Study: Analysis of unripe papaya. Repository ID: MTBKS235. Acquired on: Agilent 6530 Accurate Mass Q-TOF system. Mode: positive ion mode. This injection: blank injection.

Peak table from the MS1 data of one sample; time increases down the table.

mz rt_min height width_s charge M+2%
178.990 42.84 1.5e3 15 - -
127.963 42.84 1.3e3 6 - -
127.021 42.85 2.2e3 19 - -
114.960 42.87 1.5e3 1 - -
115.957 42.87 2.0e3 4 - -
199.002 42.87 1.2e3 7 - -
146.978 42.87 1.3e3 3 - -
83.938 42.89 2.0e3 20 - -
201.998 42.90 2.0e3 12 - -
90.508 42.90 1.7e3 5 - -
86.942 42.92 1.2e3 3 - -
114.967 42.92 1.4e3 2 - -
147.952 42.92 1.4e3 15 - -
153.960 42.93 1.4e3 11 - -
112.961 42.94 1.5e3 7 - -
77.004 42.94 1.3e3 3 - -
115.956 42.94 1.8e3 5 - -
291.888 42.94 1.3e3 14 - -
133.930 42.94 1.2e3 16 - -
114.964 42.95 1.6e3 4 - -
185.986 42.97 1.4e3 10 - -
109.944 42.97 1.5e3 11 - -
77.003 42.97 1.2e3 17 - -
127.963 42.97 1.2e3 1 - -
239.130 42.98 1.3e3 5 - -
115.958 43.00 1.8e3 1 - -
178.989 43.00 1.5e3 3 - -
111.944 43.01 2.5e3 18 - -
201.999 43.01 1.7e3 7 - -
199.001 43.01 1.4e3 3 - -
188.978 43.01 1.3e3 17 - -
109.948 43.02 1.9e3 2 - -
130.943 43.02 1.3e3 3 - -
115.953 43.03 1.8e3 1 - -
112.965 43.03 1.5e3 4 - -
146.980 43.04 2.2e3 69 - -
115.959 43.05 1.7e3 2 - -
98.011 43.05 1.2e3 3 - -
408.307 43.06 1.2e3 5 - -
178.990 43.06 1.5e3 25 - -
218.211 43.07 1.2e3 3 - -
181.986 43.11 2.1e3 24 - -
287.892 43.12 1.2e3 3 - -
408.309 43.13 1.3e3 11 - -
163.075 43.13 1.2e3 11 - -
274.273 43.14 1.6e3 2 - -
185.093 43.14 1.3e3 3 - -
131.931 43.16 1.8e3 6 - -
286.892 43.16 1.7e3 21 - -
102.957 43.16 1.5e3 8 - -
245.865 43.17 1.3e3 3 - -
287.892 43.19 1.8e3 4 - -
239.129 43.22 1.2e3 9 - -
114.978 43.24 1.9e3 6 - -
245.864 43.24 1.3e3 17 - -
239.126 43.25 1.2e3 1 - -
98.012 43.26 2.0e3 11 - -
694.142 43.27 1.3e3 16 - -
163.131 43.30 1.2e3 11 - -
142.052 43.31 1.6e3 4 - -
111.944 43.31 1.4e3 8 - -
114.980 43.31 1.8e3 7 - -
112.961 43.32 1.4e3 3 - -
924.014 43.35 2.5e3 21 - -
112.961 43.40 1.6e3 3 - -
133.928 43.40 1.3e3 27 - -
79.942 43.40 1.2e3 14 - -
115.933 43.41 1.5e3 1 - -
114.982 43.41 1.9e3 4 - -
139.974 43.42 2.3e3 5 - -
157.975 43.42 1.4e3 2 - -
172.962 43.42 1.3e3 7 - -
59.057 43.42 1.4e3 8 - -
159.972 43.43 1.2e3 17 - -
125.980 43.43 2.2e3 9 - -
112.963 43.43 1.4e3 3 - -
239.128 43.44 1.3e3 2 - -
145.957 43.47 1.5e3 13 - -
96.966 43.48 1.2e3 4 - -
111.944 43.50 1.4e3 8 - -
408.308 43.51 2.0e3 15 - -
115.934 43.51 1.5e3 9 - -
114.980 43.51 1.5e3 1 - -
157.972 43.51 1.3e3 2 - -
100.954 43.52 2.5e3 9 - -
112.963 43.52 1.7e3 2 - -
114.983 43.53 1.6e3 2 - -
157.978 43.54 1.4e3 3 - -
142.053 43.55 1.7e3 16 - -
172.959 43.55 1.5e3 3 - -
84.957 43.55 1.7e3 6 - -
125.977 43.56 1.6e3 6 - -
163.131 43.56 1.4e3 17 - -
142.995 43.57 1.3e3 2 - -
159.971 43.59 1.4e3 13 - -
71.931 43.59 1.3e3 6 - -
694.139 43.61 1.4e3 21 - -
114.982 43.62 2.2e3 18 - -
96.965 43.63 1.5e3 5 - -
172.961 43.63 1.4e3 2 - -
142.996 43.63 1.4e3 4 - -
97.934 43.67 2.0e3 2 - -
115.933 43.67 1.3e3 3 - -
172.962 43.68 1.7e3 3 - -
100.932 43.69 2.2e3 2 - -
115.934 43.70 1.3e3 4 - -
123.053 43.70 1.3e3 15 - -
125.972 43.71 1.6e3 6 - -
85.941 43.71 1.4e3 13 - -
100.955 43.72 1.7e3 3 - -
120.968 43.73 1.8e3 31 - -
128.957 43.76 1.4e3 2 - -
112.959 43.77 1.3e3 2 - -
79.943 43.77 1.4e3 21 - -
100.952 43.77 2.0e3 3 - -
172.963 43.77 1.4e3 2 - -
159.971 43.78 1.5e3 11 - -
112.964 43.80 1.3e3 1 - -
70.990 43.80 1.3e3 13 - -
100.947 43.80 1.8e3 3 - -
115.933 43.82 1.4e3 15 - -
163.132 43.82 1.3e3 6 - -
172.964 43.82 1.5e3 5 - -
157.991 43.83 1.2e3 4 - -
100.931 43.84 1.5e3 2 - -
408.307 43.84 1.2e3 12 - -
154.970 43.86 1.9e3 2 - -
112.962 43.86 1.2e3 2 - -
69.994 43.86 1.5e3 13 - -
157.997 43.87 1.6e3 1 - -
172.959 43.90 1.5e3 1 - -
157.991 43.90 1.5e3 2 - -
97.933 43.90 1.6e3 1 - -
142.962 43.91 2.5e3 17 - -
139.967 43.91 2.2e3 2 - -
100.946 43.91 1.6e3 4 - -
133.928 43.91 1.2e3 15 - -
138.972 43.92 1.5e3 8 - -
112.957 43.94 1.5e3 6 - -
96.964 43.94 1.4e3 28 - -
123.053 43.94 1.2e3 44 - -
154.967 43.95 2.3e3 6 - -
85.942 43.95 1.5e3 54 - -
100.932 43.96 1.6e3 4 - -
138.976 43.96 1.5e3 3 - -
223.989 43.96 1.5e3 3 - -
139.970 43.97 2.1e3 2 - -
158.001 43.97 1.7e3 2 - -
100.956 43.97 1.4e3 4 - -
172.963 44.00 1.4e3 5 - -
142.992 44.00 1.2e3 2 - -
223.987 44.01 1.8e3 3 - -
139.966 44.02 2.2e3 4 - -
142.964 44.04 2.4e3 4 - -
97.933 44.04 1.5e3 4 - -
408.308 44.04 1.3e3 9 - -
139.970 44.05 2.2e3 1 - -
142.053 44.05 1.3e3 7 - -
100.931 44.05 1.3e3 1 - -
100.956 44.06 1.6e3 1 - -
123.966 44.07 1.9e3 79 - -
694.141 44.07 1.3e3 22 - -
175.976 44.08 1.3e3 6 - -
114.982 44.08 1.9e3 30 - -
223.987 44.10 1.4e3 3 - -
139.966 44.11 2.0e3 2 - -
100.932 44.12 1.6e3 5 - -
159.971 44.12 1.3e3 23 - -
123.967 44.13 1.7e3 2 - -
112.963 44.13 1.6e3 3 - -
112.959 44.14 1.6e3 9 - -
178.990 44.14 2.0e3 36 - -
99.965 44.15 1.7e3 2 - -
138.974 44.16 1.4e3 11 - -
172.964 44.17 1.3e3 6 - -
69.994 44.18 1.4e3 12 - -
120.967 44.19 1.5e3 1 - -
100.932 44.22 1.8e3 4 - -
139.968 44.23 2.3e3 8 - -
84.938 44.23 1.4e3 8 - -
143.960 44.25 2.0e3 20 - -
142.053 44.25 1.4e3 7 - -
172.961 44.28 1.5e3 4 - -
99.967 44.28 1.5e3 14 - -
115.936 44.28 1.4e3 2 - -
115.932 44.30 1.4e3 12 - -
96.962 44.31 1.8e3 18 - -
175.976 44.32 1.3e3 14 - -
97.933 44.33 1.4e3 6 - -
146.978 44.33 1.4e3 2 - -
138.970 44.33 1.3e3 5 - -
142.962 44.36 2.4e3 20 - -
139.966 44.36 2.0e3 7 - -
100.932 44.39 1.5e3 3 - -
130.967 44.39 1.2e3 12 - -
154.966 44.41 2.2e3 2 - -
69.994 44.41 1.3e3 6 - -
114.982 44.42 1.8e3 5 - -
123.967 44.45 1.3e3 9 - -
181.980 44.46 1.2e3 15 - -
142.053 44.46 1.2e3 3 - -
139.969 44.46 1.9e3 6 - -
100.942 44.46 1.3e3 1 - -
130.964 44.47 1.2e3 2 - -
125.965 44.51 2.4e3 9 - -
287.889 44.51 1.7e3 14 - -
142.961 44.53 2.3e3 1 - -
175.976 44.53 1.7e3 20 - -
223.988 44.54 1.6e3 29 - -
112.960 44.54 1.6e3 4 - -
100.932 44.54 1.6e3 7 - -
114.981 44.55 1.8e3 10 - -
139.970 44.55 1.7e3 3 - -
96.962 44.55 1.7e3 10 - -
172.968 44.56 1.4e3 2 - -
125.967 44.56 2.1e3 10 - -
130.966 44.56 1.2e3 9 - -
69.994 44.58 1.2e3 3 - -
184.985 44.58 1.3e3 14 - -
172.964 44.59 1.4e3 8 - -
139.968 44.62 1.8e3 2 - -
139.965 44.63 1.9e3 4 - -
97.934 44.63 1.6e3 16 - -
112.957 44.64 1.4e3 6 - -
143.959 44.65 1.5e3 12 - -
138.973 44.65 1.3e3 3 - -
154.971 44.66 1.9e3 3 - -
114.981 44.67 1.5e3 4 - -
142.053 44.69 1.3e3 7 - -
184.984 44.70 1.5e3 2 - -
287.889 44.70 1.8e3 9 - -
172.965 44.72 1.5e3 2 - -
125.967 44.73 2.2e3 8 - -
130.966 44.73 1.5e3 3 - -
138.972 44.73 1.3e3 5 - -
114.982 44.74 1.8e3 7 - -
142.965 44.78 1.9e3 4 - -
112.957 44.78 1.5e3 5 - -
100.931 44.79 1.5e3 4 - -
142.960 44.80 1.9e3 2 - -
694.147 44.80 1.2e3 5 - -
172.966 44.82 1.4e3 5 - -
175.016 44.83 1.3e3 5 - -
142.963 44.83 1.6e3 2 - -
97.933 44.86 1.5e3 9 - -
100.933 44.87 1.6e3 4 - -
178.989 44.92 1.4e3 4 - -
128.955 44.94 2.0e3 3 - -
112.958 44.96 1.4e3 2 - -
84.938 44.97 1.2e3 2 - -
